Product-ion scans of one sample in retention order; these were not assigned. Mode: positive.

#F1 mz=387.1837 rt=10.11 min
ions = [(83.049, 0.043), (105.069, 1.000), (121.064, 0.075), (175.015, 0.267), (331.130, 0.185)]

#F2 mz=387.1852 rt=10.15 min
ions = [(83.049, 0.047), (105.070, 1.000), (121.064, 0.080), (175.015, 0.447), (331.130, 0.219)]

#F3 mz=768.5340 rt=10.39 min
ions = [(376.259, 0.618), (393.285, 0.213), (398.240, 1.000), (582.856, 0.045)]

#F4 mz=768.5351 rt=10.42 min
ions = [(376.259, 0.654), (393.285, 0.230), (398.242, 1.000)]

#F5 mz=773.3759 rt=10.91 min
ions = [(175.015, 0.113), (331.130, 1.000), (387.192, 0.999), (773.376, 0.046)]

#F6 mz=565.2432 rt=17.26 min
ions = [(420.230, 0.048), (452.221, 0.048), (503.244, 0.148), (521.254, 0.116), (565.243, 1.000)]

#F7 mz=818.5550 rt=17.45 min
ions = [(184.073, 1.000), (196.074, 0.229), (818.555, 0.165)]

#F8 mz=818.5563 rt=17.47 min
ions = [(184.073, 1.000), (196.073, 0.200), (818.554, 0.176)]

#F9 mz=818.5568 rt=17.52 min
ions = [(184.073, 1.000), (196.073, 0.238), (818.555, 0.181)]

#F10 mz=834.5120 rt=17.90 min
ions = [(184.073, 1.000), (277.179, 0.636), (617.473, 0.074), (649.500, 0.082), (832.580, 0.100), (834.508, 0.271)]

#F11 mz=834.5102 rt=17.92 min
ions = [(86.096, 0.044), (137.060, 0.165), (184.073, 1.000), (249.185, 0.131), (277.180, 0.719), (617.477, 0.087), (649.503, 0.076), (802.486, 0.074), (832.580, 0.112), (834.511, 0.302)]

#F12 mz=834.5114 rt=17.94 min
ions = [(111.045, 0.041), (137.060, 0.223), (184.073, 1.000), (249.186, 0.175), (277.180, 0.968), (364.211, 0.045), (617.478, 0.115), (649.503, 0.106), (802.486, 0.101), (832.582, 0.106), (834.511, 0.413)]

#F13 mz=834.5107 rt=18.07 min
ions = [(137.059, 0.225), (184.073, 0.618), (231.174, 0.089), (249.185, 0.176), (277.179, 1.000), (341.305, 0.059), (617.476, 0.117), (649.503, 0.106), (802.483, 0.101), (832.579, 0.062), (834.510, 0.439)]

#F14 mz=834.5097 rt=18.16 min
ions = [(137.060, 0.227), (184.073, 0.590), (203.179, 0.041), (231.175, 0.111), (249.185, 0.196), (277.180, 1.000), (341.305, 0.051), (617.476, 0.120), (649.503, 0.109), (802.485, 0.103), (832.580, 0.048), (834.511, 0.427)]

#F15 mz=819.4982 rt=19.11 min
ions = [(86.096, 0.051), (184.073, 1.000), (196.073, 0.124), (819.499, 0.210)]

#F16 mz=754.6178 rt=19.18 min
ions = [(104.107, 0.354), (184.073, 1.000), (754.618, 0.346)]

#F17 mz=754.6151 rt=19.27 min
ions = [(104.107, 0.232), (132.103, 0.062), (184.073, 1.000), (754.616, 0.300)]

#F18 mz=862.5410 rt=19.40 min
ions = [(104.108, 0.045), (184.073, 0.512), (305.210, 1.000), (645.507, 0.123), (677.533, 0.102), (830.513, 0.091), (862.540, 0.631)]

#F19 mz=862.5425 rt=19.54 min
ions = [(184.073, 0.490), (305.211, 1.000), (645.506, 0.161), (677.533, 0.122), (862.540, 0.568)]

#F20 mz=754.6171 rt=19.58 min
ions = [(104.107, 0.170), (132.102, 0.043), (184.073, 1.000), (754.617, 0.195)]

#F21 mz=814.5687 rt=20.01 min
ions = [(104.107, 0.172), (184.073, 1.000), (814.573, 0.237)]

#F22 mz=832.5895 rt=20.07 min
ions = [(104.107, 0.606), (132.101, 0.326), (184.073, 0.986), (276.144, 0.059), (348.164, 0.058), (624.448, 0.045), (746.515, 0.070), (786.548, 0.087), (830.563, 0.055), (832.590, 1.000)]

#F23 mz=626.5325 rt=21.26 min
ions = [(85.028, 1.000), (95.085, 0.049), (101.071, 0.420), (144.103, 0.070), (626.533, 0.892)]

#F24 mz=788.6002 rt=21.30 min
ions = [(104.107, 0.125), (132.101, 0.050), (184.073, 1.000), (788.601, 0.153)]

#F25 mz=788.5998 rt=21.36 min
ions = [(104.107, 0.122), (184.073, 1.000), (788.605, 0.122)]

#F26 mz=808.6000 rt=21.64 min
ions = [(86.097, 0.048), (184.073, 1.000), (236.148, 0.218), (522.379, 0.282), (808.605, 0.789)]

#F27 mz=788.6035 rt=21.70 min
ions = [(104.107, 0.161), (184.073, 1.000), (788.603, 0.154)]

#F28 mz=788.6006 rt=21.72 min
ions = [(104.107, 0.151), (132.101, 0.047), (184.073, 1.000), (788.604, 0.157)]

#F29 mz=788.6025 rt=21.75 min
ions = [(104.107, 0.108), (184.073, 1.000), (788.602, 0.143)]

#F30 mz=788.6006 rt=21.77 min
ions = [(104.107, 0.127), (184.073, 1.000), (788.604, 0.148)]

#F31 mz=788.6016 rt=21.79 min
ions = [(104.107, 0.114), (146.981, 0.043), (184.073, 1.000), (788.604, 0.164)]

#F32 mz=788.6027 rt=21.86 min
ions = [(104.107, 0.105), (184.073, 1.000), (788.602, 0.122)]

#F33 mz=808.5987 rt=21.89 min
ions = [(86.096, 0.045), (184.073, 1.000), (522.380, 0.193), (808.602, 0.503)]

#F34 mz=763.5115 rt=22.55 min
ions = [(101.071, 1.000), (125.000, 0.041), (184.073, 0.921), (761.611, 0.052)]

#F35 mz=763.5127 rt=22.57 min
ions = [(101.071, 1.000), (184.073, 0.491)]

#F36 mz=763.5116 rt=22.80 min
ions = [(101.071, 1.000), (184.073, 0.631)]

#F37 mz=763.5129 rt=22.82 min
ions = [(101.071, 1.000), (184.073, 0.936), (761.611, 0.053)]

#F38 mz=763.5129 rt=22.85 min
ions = [(101.071, 0.667), (184.073, 1.000), (761.609, 0.061)]

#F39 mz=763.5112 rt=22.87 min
ions = [(101.071, 0.516), (184.073, 1.000), (761.611, 0.063)]

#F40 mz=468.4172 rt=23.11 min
ions = [(83.085, 0.129), (97.101, 0.137), (123.117, 0.024), (468.420, 1.000)]

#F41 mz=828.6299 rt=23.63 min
ions = [(104.107, 0.847), (132.102, 0.265), (184.074, 0.346), (244.992, 0.040), (828.635, 1.000)]

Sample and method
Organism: Orbicella faveolata
Acquired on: impact II
Study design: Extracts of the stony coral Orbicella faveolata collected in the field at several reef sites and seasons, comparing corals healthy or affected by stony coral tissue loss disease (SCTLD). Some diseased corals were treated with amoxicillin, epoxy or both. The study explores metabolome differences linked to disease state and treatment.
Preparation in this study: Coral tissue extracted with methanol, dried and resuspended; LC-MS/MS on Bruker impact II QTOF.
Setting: ECA
Material: coral tissue extract
Time: Summer
Study: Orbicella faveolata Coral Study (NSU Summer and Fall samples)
